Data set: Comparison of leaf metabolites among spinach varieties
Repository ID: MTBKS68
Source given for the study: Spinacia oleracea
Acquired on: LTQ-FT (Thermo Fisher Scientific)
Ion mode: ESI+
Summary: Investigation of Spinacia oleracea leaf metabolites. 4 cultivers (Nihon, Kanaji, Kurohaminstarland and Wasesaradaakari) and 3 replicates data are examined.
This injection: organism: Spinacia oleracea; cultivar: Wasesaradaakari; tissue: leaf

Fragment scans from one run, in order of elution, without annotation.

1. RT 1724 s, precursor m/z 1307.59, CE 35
data <- data.frame(Mz = c(667.08, 721.97, 840.16, 1029.41, 1220.68),
  ab = c(0.52, 0.89, 0.45, 1.00, 0.75))

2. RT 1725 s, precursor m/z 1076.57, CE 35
data <- data.frame(Mz = c(853.66, 890.63, 896.42, 964.20, 980.06, 1061.62),
  ab = c(0.18, 0.27, 0.18, 0.12, 0.52, 1.00))

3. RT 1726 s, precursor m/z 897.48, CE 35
data <- data.frame(Mz = c(346.80, 610.15, 865.49),
  ab = c(0.81, 0.78, 1.00))

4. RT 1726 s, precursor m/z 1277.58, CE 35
data <- data.frame(Mz = c(836.77),
  ab = c(1.00))

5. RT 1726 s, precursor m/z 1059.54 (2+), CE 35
data <- data.frame(Mz = c(639.35, 645.22, 705.09, 897.32, 932.98, 987.58, 1143.16, 1157.60, 1169.38, 1180.82, 1253.09, 1419.36, 1711.47),
  ab = c(0.27, 0.09, 0.16, 0.04, 1.00, 0.45, 0.71, 0.17, 0.17, 0.50, 0.14, 0.15, 0.07))

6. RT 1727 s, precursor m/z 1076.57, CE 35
data <- data.frame(Mz = c(456.05, 512.24, 749.06, 767.16, 812.54, 900.29, 914.68, 927.20, 948.41, 1000.32),
  ab = c(0.17, 0.28, 0.48, 0.16, 1.00, 0.36, 0.27, 0.66, 0.23, 0.42))

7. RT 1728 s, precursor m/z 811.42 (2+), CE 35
data <- data.frame(Mz = c(666.19, 680.23, 680.99, 722.92, 736.82, 737.51, 788.33, 788.96, 793.68, 1066.48, 1164.54, 1165.46, 1166.56, 1222.56),
  ab = c(0.13, 0.44, 0.12, 0.19, 1.00, 0.19, 0.17, 0.07, 0.12, 0.07, 0.07, 0.16, 0.07, 0.08))

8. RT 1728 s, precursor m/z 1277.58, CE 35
data <- data.frame(Mz = c(1107.65),
  ab = c(1.00))

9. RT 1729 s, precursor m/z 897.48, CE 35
data <- data.frame(Mz = c(305.10, 318.60, 461.45, 483.17, 672.11, 721.63, 783.24, 848.92, 853.69),
  ab = c(0.59, 0.23, 1.00, 0.42, 0.34, 0.83, 0.56, 0.68, 0.35))

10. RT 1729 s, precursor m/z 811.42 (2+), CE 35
data <- data.frame(Mz = c(666.22, 680.18, 680.87, 722.84, 728.11, 736.80, 737.53, 788.44, 793.60, 1066.51, 1164.49, 1165.56, 1166.60, 1222.56),
  ab = c(0.12, 0.49, 0.19, 0.14, 0.06, 1.00, 0.23, 0.25, 0.08, 0.08, 0.08, 0.19, 0.07, 0.11))

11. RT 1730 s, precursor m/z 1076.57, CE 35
data <- data.frame(Mz = c(376.19, 503.29, 533.57, 676.40, 798.42, 814.42, 913.85, 914.46, 949.63, 956.79, 1033.25, 1062.48),
  ab = c(0.15, 0.19, 0.25, 0.50, 0.11, 0.54, 0.30, 0.04, 0.24, 0.20, 0.04, 1.00))

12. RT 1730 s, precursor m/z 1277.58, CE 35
data <- data.frame(Mz = c(1059.31),
  ab = c(1.00))

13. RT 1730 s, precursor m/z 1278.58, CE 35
data <- data.frame(Mz = c(919.94, 967.15, 968.60),
  ab = c(0.42, 1.00, 0.46))

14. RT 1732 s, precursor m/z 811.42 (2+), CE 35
data <- data.frame(Mz = c(666.23, 679.95, 680.56, 722.76, 727.70, 736.81, 737.51, 788.52, 793.54, 1066.42, 1164.45, 1165.49, 1166.49, 1222.57),
  ab = c(0.18, 0.19, 0.52, 0.10, 0.05, 1.00, 0.23, 0.21, 0.09, 0.07, 0.11, 0.17, 0.05, 0.09))

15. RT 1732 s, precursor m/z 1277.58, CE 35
data <- data.frame(Mz = c(752.26, 809.61, 981.32, 1117.51, 1118.34, 1201.62),
  ab = c(0.09, 0.29, 0.18, 1.00, 0.07, 0.12))

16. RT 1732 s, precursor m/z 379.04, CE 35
data <- data.frame(Mz = c(310.00, 310.95),
  ab = c(0.31, 1.00))

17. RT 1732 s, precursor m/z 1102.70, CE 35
data <- data.frame(Mz = c(485.40, 486.44, 607.34, 633.27, 647.30, 648.32, 665.29, 666.32, 892.36, 893.40, 971.42, 1044.30, 1083.47, 1084.53),
  ab = c(0.22, 0.20, 0.08, 0.09, 0.22, 0.24, 0.84, 1.00, 0.09, 0.08, 0.10, 0.12, 0.17, 0.40))

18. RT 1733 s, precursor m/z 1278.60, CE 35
data <- data.frame(Mz = c(1233.41),
  ab = c(1.00))

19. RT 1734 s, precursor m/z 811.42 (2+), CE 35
data <- data.frame(Mz = c(666.18, 680.22, 680.97, 722.79, 723.49, 736.71, 737.52, 788.52, 793.63, 1065.44, 1066.45, 1164.51, 1165.53, 1222.52),
  ab = c(0.17, 0.59, 0.16, 0.17, 0.07, 1.00, 0.40, 0.22, 0.10, 0.07, 0.09, 0.10, 0.19, 0.08))

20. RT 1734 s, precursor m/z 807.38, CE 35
data <- data.frame(Mz = c(470.79, 626.24, 627.34, 703.55, 722.47, 725.86, 731.09, 758.84, 760.98, 769.28, 771.56, 775.33, 784.79, 789.35),
  ab = c(0.34, 0.46, 0.96, 0.32, 0.27, 0.33, 0.56, 0.24, 1.00, 0.48, 0.24, 0.43, 0.42, 0.79))

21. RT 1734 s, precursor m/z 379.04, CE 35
data <- data.frame(Mz = c(309.91, 310.92),
  ab = c(0.32, 1.00))

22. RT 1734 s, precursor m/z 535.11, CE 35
data <- data.frame(Mz = c(345.09, 359.07),
  ab = c(0.03, 1.00))

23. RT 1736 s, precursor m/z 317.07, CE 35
data <- data.frame(Mz = c(133.12, 153.19, 165.18, 275.20, 302.08, 303.11),
  ab = c(0.02, 0.12, 0.05, 0.02, 1.00, 0.09))

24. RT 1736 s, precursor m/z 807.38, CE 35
data <- data.frame(Mz = c(335.31, 355.25, 381.06, 437.55, 492.11, 554.06, 596.43, 604.17, 609.36, 623.40, 627.28, 649.33, 771.09, 790.17),
  ab = c(0.14, 0.22, 0.18, 0.35, 0.28, 0.29, 0.20, 0.27, 0.21, 0.25, 0.21, 0.14, 0.41, 1.00))

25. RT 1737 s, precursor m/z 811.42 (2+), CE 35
data <- data.frame(Mz = c(666.12, 679.85, 680.47, 722.69, 736.74, 737.45, 788.31, 788.99, 793.99, 1066.46, 1164.51, 1165.53, 1166.60, 1222.54),
  ab = c(0.15, 0.15, 0.49, 0.14, 1.00, 0.24, 0.17, 0.04, 0.05, 0.06, 0.11, 0.15, 0.05, 0.06))

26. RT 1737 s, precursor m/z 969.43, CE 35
data <- data.frame(Mz = c(533.21, 751.89, 934.28, 951.48),
  ab = c(0.27, 1.00, 0.19, 0.23))

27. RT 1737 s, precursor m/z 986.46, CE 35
data <- data.frame(Mz = c(284.68, 381.28, 389.32, 407.34, 425.50, 435.22, 453.29, 455.31, 677.45, 685.21, 691.24, 743.35, 778.34, 932.85),
  ab = c(0.15, 0.19, 0.11, 0.52, 0.60, 0.18, 1.00, 0.09, 0.06, 0.10, 0.22, 0.10, 0.25, 0.09))

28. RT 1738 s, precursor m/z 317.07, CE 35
data <- data.frame(Mz = c(153.15, 165.14, 274.93, 302.07, 303.16),
  ab = c(0.12, 0.05, 0.02, 1.00, 0.10))

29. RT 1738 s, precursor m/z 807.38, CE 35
data <- data.frame(Mz = c(452.84, 586.25, 590.51, 591.31, 601.06, 631.55, 718.16, 747.27, 757.12, 761.03, 763.25, 777.55, 784.78, 789.46),
  ab = c(0.91, 0.78, 0.67, 0.62, 0.50, 0.80, 0.89, 0.91, 0.81, 0.74, 0.68, 0.65, 0.91, 1.00))

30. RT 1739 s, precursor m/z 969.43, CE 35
data <- data.frame(Mz = c(733.41, 761.69, 777.40, 836.54, 859.84, 865.10, 882.45, 883.45, 891.24, 951.55),
  ab = c(0.19, 0.44, 1.00, 0.27, 0.20, 0.26, 0.40, 0.34, 0.97, 0.55))
